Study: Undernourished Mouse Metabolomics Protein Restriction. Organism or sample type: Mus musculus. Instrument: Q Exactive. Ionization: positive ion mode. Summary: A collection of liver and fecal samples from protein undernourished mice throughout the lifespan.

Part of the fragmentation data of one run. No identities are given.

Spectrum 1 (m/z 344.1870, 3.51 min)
56.0571 / 3; 65.0551 / 4; 70.0661 / 52; 79.0310 / 3; 84.0454 / 4; 86.0977 / 36; 88.0407 / 5; 96.0823 / 4; 116.0723 / 100; 141.1046 / 5; 160.9888 / 4; 201.1259 / 32; 320.0035 / 4

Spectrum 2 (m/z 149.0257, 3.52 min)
65.0397 / 10; 65.9363 / 7; 79.0550 / 5; 87.9478 / 6; 89.9411 / 18; 93.0346 / 6; 103.0559 / 11; 107.9521 / 7; 116.0396 / 6; 121.0302 / 32; 121.0406 / 9; 121.9676 / 8; 130.9686 / 15; 149.0255 / 100

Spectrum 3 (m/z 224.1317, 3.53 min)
58.0662 / 16; 60.0818 / 8; 79.0553 / 25; 91.0554 / 21; 93.0712 / 74; 95.0502 / 6; 105.0464 / 5; 113.9653 / 3; 119.0505 / 9; 121.0665 / 19; 155.9767 / 5; 165.0569 / 39; 200.9751 / 6; 224.1312 / 100

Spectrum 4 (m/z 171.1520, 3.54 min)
55.0553 / 24; 71.9303 / 4; 72.0454 / 100; 72.0818 / 6; 79.0552 / 6; 83.0867 / 25; 86.0972 / 3; 89.0722 / 89; 89.9411 / 9; 107.9522 / 5; 111.0453 / 5; 130.9681 / 11; 148.9785 / 14; 171.1516 / 90

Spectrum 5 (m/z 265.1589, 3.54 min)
55.0552 / 10; 72.0818 / 100; 120.0825 / 29; 166.0886 / 11; 265.1581 / 4

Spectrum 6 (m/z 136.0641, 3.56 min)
73.9216 / 1; 91.0555 / 36; 118.0667 / 16; 119.0369 / 3; 119.0507 / 3; 136.0637 / 100

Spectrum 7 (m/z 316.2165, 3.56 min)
58.0662 / 2; 62.0611 / 5; 81.0710 / 13; 84.0819 / 10; 86.0975 / 4; 95.0868 / 3; 102.0928 / 100; 115.0406 / 4; 123.1185 / 16; 128.1088 / 4; 316.2160 / 45

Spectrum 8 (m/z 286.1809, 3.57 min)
70.0662 / 41; 81.0711 / 4; 82.0747 / 2; 86.0976 / 49; 102.9772 / 2; 116.0723 / 100; 128.1088 / 5; 143.1201 / 26; 171.1154 / 6

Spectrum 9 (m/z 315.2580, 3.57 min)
55.0552 / 14; 69.0709 / 32; 79.0553 / 13; 81.0711 / 29; 86.0975 / 14; 93.0710 / 28; 95.0869 / 13; 97.1025 / 15; 102.0928 / 25; 121.1029 / 55; 139.1136 / 50; 185.1197 / 16; 203.1307 / 100; 259.1944 / 41

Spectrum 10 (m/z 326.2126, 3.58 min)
70.0662 / 100; 84.0819 / 10; 86.0978 / 17; 110.0728 / 9; 116.0725 / 15; 120.0820 / 6; 129.1040 / 5; 147.1151 / 4; 183.1517 / 38; 211.1474 / 33; 262.1599 / 4; 280.1698 / 17; 281.8524 / 4; 326.2088 / 6

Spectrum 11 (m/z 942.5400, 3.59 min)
70.0662 / 100; 72.0818 / 27; 84.0818 / 8; 115.0884 / 7; 129.1039 / 6; 141.1039 / 32; 143.1202 / 6; 147.1147 / 4; 154.8941 / 4; 169.0995 / 27; 187.1107 / 9; 224.1062 / 4; 268.1698 / 4; 383.2002 / 7

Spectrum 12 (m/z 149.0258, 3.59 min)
65.0396 / 17; 71.9304 / 7; 74.9674 / 5; 79.0552 / 8; 89.9411 / 24; 103.0560 / 10; 107.9520 / 9; 121.0302 / 34; 121.0410 / 11; 130.9682 / 12; 142.1753 / 8; 149.0253 / 100
